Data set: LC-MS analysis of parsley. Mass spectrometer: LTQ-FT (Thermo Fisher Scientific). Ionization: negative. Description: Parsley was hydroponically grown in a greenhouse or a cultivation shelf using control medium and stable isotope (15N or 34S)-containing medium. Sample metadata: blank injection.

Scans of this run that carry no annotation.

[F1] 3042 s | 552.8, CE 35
[294.1,150] [311.4,243] [365.1,408] [374.1,170] [409.1,164] [417.0,421] [433.1,191] [456.1,422] [466.0,163] [469.5,181] [484.7,765] [485.4,211] [506.3,414] [508.2,302] [509.0,335] [514.3,244] [515.1,222] [516.5,295] [522.4,878] [535.2,999] [536.9,357] [552.9,298]

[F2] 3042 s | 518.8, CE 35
[384.3,395] [406.8,220] [445.1,155] [450.8,792] [454.3,66] [455.1,269] [456.7,902] [462.2,175] [472.9,999] [474.0,603] [475.3,99] [478.3,254] [482.1,891] [483.3,294] [500.5,707] [501.2,691] [518.9,204]

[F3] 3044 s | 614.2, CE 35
[387.9,90] [448.3,107] [471.1,100] [497.4,136] [518.2,67] [527.0,48] [530.1,122] [541.2,114] [555.0,95] [556.3,150] [566.9,198] [567.8,656] [571.1,191] [583.5,196] [595.7,116] [605.9,999]

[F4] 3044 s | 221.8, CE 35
[123.0,26] [176.8,24] [178.0,28] [193.2,61] [200.0,17] [203.2,123] [203.9,999] [205.1,159] [221.8,62]

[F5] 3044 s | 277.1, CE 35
[165.1,13] [174.8,15] [199.2,97] [215.1,179] [217.2,18] [231.1,53] [233.2,65] [235.1,26] [241.3,40] [243.1,23] [259.3,999]

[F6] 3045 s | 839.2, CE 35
[509.3,84] [733.8,140] [768.0,88] [785.0,422] [792.6,939] [797.8,766] [803.1,623] [815.9,113] [818.4,999] [820.9,350] [826.6,593]

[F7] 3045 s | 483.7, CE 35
[233.1,40] [280.1,42] [322.1,54] [323.1,186] [340.1,67] [396.3,151] [400.9,52] [409.5,77] [416.2,104] [422.9,249] [424.3,103] [426.2,195] [437.2,999] [439.2,89] [440.0,176] [445.5,134] [448.3,58] [451.9,122] [465.2,264] [465.9,134] [474.4,88] [483.8,52]

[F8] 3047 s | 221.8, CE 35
[81.2,20] [97.1,14] [175.9,46] [186.0,19] [193.3,46] [200.8,10] [204.0,999] [204.9,27] [205.9,33] [222.0,179]

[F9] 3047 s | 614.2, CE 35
[225.9,790] [306.0,179] [335.5,624] [445.3,97] [463.9,614] [517.9,669] [522.2,976] [528.9,459] [550.6,380] [551.4,87] [554.1,566] [568.1,237] [569.4,922] [576.4,264] [577.9,294] [587.4,345] [590.6,500] [594.9,999] [596.2,807] [605.2,452] [606.0,314] [611.9,427]

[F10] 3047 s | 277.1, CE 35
[163.1,13] [165.1,22] [176.9,13] [199.2,71] [215.3,175] [230.8,18] [233.0,55] [241.2,15] [243.2,37] [259.1,999]

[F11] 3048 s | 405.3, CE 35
[255.1,40] [290.2,33] [293.6,39] [301.1,45] [309.4,68] [311.2,40] [315.2,45] [317.2,68] [326.2,26] [337.1,58] [341.5,80] [353.6,45] [358.7,38] [359.3,999] [360.9,95] [363.2,31] [367.3,95] [368.4,24] [369.5,184] [370.2,76] [387.0,55] [387.8,39]

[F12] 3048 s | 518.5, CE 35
[369.8,134] [422.2,170] [427.0,352] [450.2,342] [451.0,226] [455.3,61] [456.5,210] [472.4,450] [473.1,98] [473.8,111] [480.1,199] [482.2,773] [483.1,68] [489.5,181] [491.3,561] [495.0,166] [500.2,999] [501.2,123] [502.1,52] [508.9,257] [510.3,506] [518.7,349]

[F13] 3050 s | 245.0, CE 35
[181.0,999] [185.1,27] [201.1,54] [202.9,12] [217.1,10] [227.0,114]

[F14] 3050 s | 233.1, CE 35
[151.0,13] [189.0,14] [215.1,999] [217.2,28] [233.3,21]

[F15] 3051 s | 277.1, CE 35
[165.0,36] [199.2,57] [215.2,179] [231.1,39] [233.1,52] [241.2,96] [246.8,14] [259.2,999]

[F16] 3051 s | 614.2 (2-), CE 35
[350.4,78] [351.5,154] [455.2,200] [465.2,174] [467.9,221] [472.1,118] [491.4,194] [517.8,78] [521.6,71] [524.6,406] [546.1,215] [549.9,632] [564.6,955] [568.3,864] [570.9,439] [577.8,153] [582.5,147] [586.4,908] [590.9,78] [595.3,999] [596.7,848] [635.1,317]

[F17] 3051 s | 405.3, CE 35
[232.4,27] [243.3,43] [263.2,27] [277.2,30] [295.0,31] [309.1,77] [313.1,42] [319.4,32] [320.9,28] [333.2,36] [341.4,220] [342.0,56] [343.3,26] [351.2,29] [355.2,47] [357.2,38] [359.3,999] [361.2,113] [369.1,39] [370.1,85] [377.8,64] [387.3,197]

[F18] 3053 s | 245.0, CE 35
[180.9,999] [199.1,18] [201.1,34] [226.7,42] [227.4,24]

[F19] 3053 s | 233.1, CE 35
[188.9,21] [215.1,999] [217.2,18] [233.2,29]

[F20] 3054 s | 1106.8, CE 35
[624.1,34] [744.4,92] [776.1,22] [779.7,68] [844.2,43] [876.1,305] [1016.1,42] [1066.4,26] [1086.1,999] [1087.2,189] [1089.0,173]

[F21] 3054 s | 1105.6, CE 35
[644.1,259] [650.3,161] [774.2,496] [1086.1,999]

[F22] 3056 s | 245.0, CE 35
[181.0,999] [183.1,24] [185.2,40] [201.0,52] [209.2,39] [226.5,29] [227.2,69] [229.2,17]

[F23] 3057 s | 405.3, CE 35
[149.0,32] [167.2,42] [247.0,35] [257.3,23] [307.2,19] [308.9,101] [321.0,35] [322.0,19] [337.0,23] [337.6,24] [339.3,18] [341.4,192] [344.0,22] [359.2,999] [361.0,27] [361.8,27] [369.9,114] [378.3,59] [387.2,99] [388.1,85] [390.3,49] [391.1,65]

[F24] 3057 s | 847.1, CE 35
[666.0,458] [743.2,285] [751.2,293] [779.4,550] [800.8,94] [805.6,923] [819.2,383] [828.8,999]

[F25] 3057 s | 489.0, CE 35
[321.3,38] [340.1,117] [371.0,51] [381.1,999] [392.3,15] [428.2,30] [428.9,49] [442.4,193] [443.3,35] [444.0,29] [445.4,20] [450.4,33] [452.1,132] [453.3,46] [457.6,24] [460.4,41] [462.3,29] [470.6,140] [471.6,75] [479.5,62] [480.6,59] [488.9,29]

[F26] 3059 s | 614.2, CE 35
[456.1,116] [523.8,96] [529.1,455] [549.9,159] [553.4,407] [568.1,70] [569.7,999] [570.5,383] [590.8,140] [592.0,232] [596.0,186] [597.1,297] [604.8,420]

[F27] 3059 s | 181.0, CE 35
[100.9,117] [109.3,57] [111.1,21] [113.2,268] [123.3,130] [127.0,34] [137.0,999] [141.0,140] [153.0,74] [163.0,182]

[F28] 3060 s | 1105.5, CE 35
[776.2,461] [805.3,198] [1060.6,999] [1066.4,361] [1084.5,431] [1086.2,882]

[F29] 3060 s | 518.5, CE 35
[261.1,57] [272.0,100] [358.1,139] [371.9,321] [392.2,252] [405.7,66] [427.9,242] [430.8,99] [446.6,39] [450.0,71] [454.1,111] [472.4,755] [473.3,426] [473.9,393] [475.0,342] [482.2,999] [489.8,275] [496.9,57] [500.0,950] [500.9,772] [508.9,154] [518.6,470]

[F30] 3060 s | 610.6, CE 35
[336.4,121] [483.2,125] [519.8,258] [526.9,165] [538.4,140] [543.0,92] [547.8,369] [548.5,388] [550.9,151] [551.9,125] [553.8,81] [564.2,236] [565.0,185] [566.0,270] [566.7,205] [568.8,215] [587.4,245] [592.0,859] [592.7,170] [594.3,198] [601.0,508] [610.7,999]
